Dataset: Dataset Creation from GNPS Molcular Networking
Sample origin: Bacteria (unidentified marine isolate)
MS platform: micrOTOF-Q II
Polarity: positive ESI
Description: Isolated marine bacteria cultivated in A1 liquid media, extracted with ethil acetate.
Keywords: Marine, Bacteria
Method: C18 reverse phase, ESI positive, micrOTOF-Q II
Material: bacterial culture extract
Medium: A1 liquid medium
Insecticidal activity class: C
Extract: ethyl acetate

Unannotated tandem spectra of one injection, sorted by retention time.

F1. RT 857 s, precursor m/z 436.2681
105.0366|3, 117.0519|3, 120.0574|5, 213.9551|4, 273.1825|4
320.1427|3, 374.0417|3, 374.2572|14, 375.2616|4, 400.2437|5
401.2650|4, 403.2403|3, 418.1582|4, 418.2669|7, 419.2708|3
434.2258|9, 434.3214|6, 436.2646|100

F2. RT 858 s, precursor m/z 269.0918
91.0508|14, 92.0532|19, 103.0492|27, 104.0493|23, 105.0569|19
134.0425|9, 137.0573|21, 140.0495|26, 167.0607|40, 169.0731|15
247.1495|4, 251.0927|33, 252.0831|19, 267.2010|10, 269.0951|100

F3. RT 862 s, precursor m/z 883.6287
102.0520|13, 120.0599|16, 382.2940|21, 383.2963|22, 400.3000|16
401.3040|31, 402.3051|12, 404.2949|20, 412.2868|18, 413.2817|15
418.3128|85, 419.3168|100, 420.1675|51, 420.3172|64, 421.1591|18
422.2508|19, 430.2867|12, 466.3351|28

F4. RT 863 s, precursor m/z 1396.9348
337.2460|2, 412.2806|30, 413.2868|9, 414.2936|2, 430.2911|66
431.2964|21, 432.3012|3, 448.3024|58, 449.3047|16, 450.3051|3
466.3140|100, 467.3174|29, 468.3189|4, 931.6215|88, 932.6213|41
933.6277|15, 934.6279|5, 1396.9141|5

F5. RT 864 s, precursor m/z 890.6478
337.2501|50, 338.2523|41, 354.2752|21, 355.2801|25, 412.2813|88
413.2861|97, 414.2880|40, 430.2858|23, 431.2926|44, 466.3175|45
467.3189|100, 468.3195|47, 483.3455|24, 484.3441|19, 488.2923|31
874.6131|62, 875.6222|77, 876.6196|34

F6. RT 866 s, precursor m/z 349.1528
94.0570|18, 103.0412|12, 106.0524|11, 110.0913|10, 116.0537|10
130.0657|100, 132.0851|10, 144.0479|10, 148.1311|11, 183.0972|11
266.1024|10, 295.2226|18, 306.1561|19, 325.1594|11, 330.1243|12
333.1876|12, 347.1384|11, 349.1543|51

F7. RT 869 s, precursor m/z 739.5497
106.0508|35, 314.2296|87, 315.2263|15, 319.2448|9, 320.2523|6
332.2419|100, 333.2400|18, 337.2491|22, 338.2539|7, 354.2773|28
372.2843|35, 373.2943|8, 390.3020|27, 391.3121|9, 408.3065|60
409.3085|23, 412.2673|22, 430.2849|8

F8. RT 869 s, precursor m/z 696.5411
271.2179|5, 289.2300|9, 290.2556|9, 295.2294|7, 319.2458|14
337.2506|41, 338.2501|7, 354.2790|57, 355.2823|15, 367.1296|6
372.2902|49, 373.2935|20, 390.3020|29, 391.3137|6, 408.3092|100
409.3074|26, 412.2648|8, 430.2867|6

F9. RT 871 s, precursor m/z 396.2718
98.0901|100, 105.0645|71, 106.0470|19, 107.0429|25, 120.0617|71
277.2190|32, 293.2110|35, 297.1020|21, 327.2354|34, 329.0870|18
335.0916|25, 345.2534|27, 348.2783|24, 359.2236|24, 378.2527|97
379.2557|36, 380.2258|32, 394.2808|24

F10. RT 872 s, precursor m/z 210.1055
90.0394|7, 91.0467|5, 94.0610|5, 96.0366|5, 106.0602|5
108.0382|23, 115.0504|100, 116.0497|19, 117.0567|30, 128.0572|6
129.0664|5, 135.0878|6, 139.0567|6, 140.0457|16, 141.0458|6
142.0483|15, 168.0601|6, 183.1004|5

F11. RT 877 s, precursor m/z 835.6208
102.0530|7, 120.0619|36, 365.2706|5, 382.2915|32, 383.2995|11
400.2999|37, 401.3080|17, 402.3042|4, 418.3148|100, 419.3161|57
420.2409|9, 420.3125|14, 421.2289|3, 422.2522|18, 424.2817|3
436.2744|11, 440.2921|10, 441.2913|4

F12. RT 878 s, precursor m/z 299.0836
99.0211|10, 103.0475|4, 106.0637|6, 111.0770|3, 117.0728|4
119.0480|3, 126.0397|9, 128.0554|3, 130.0636|30, 146.0626|5
156.0544|3, 174.0843|5, 258.1147|3, 265.1889|4, 280.1478|9
281.1285|3, 284.1152|5, 299.0829|100
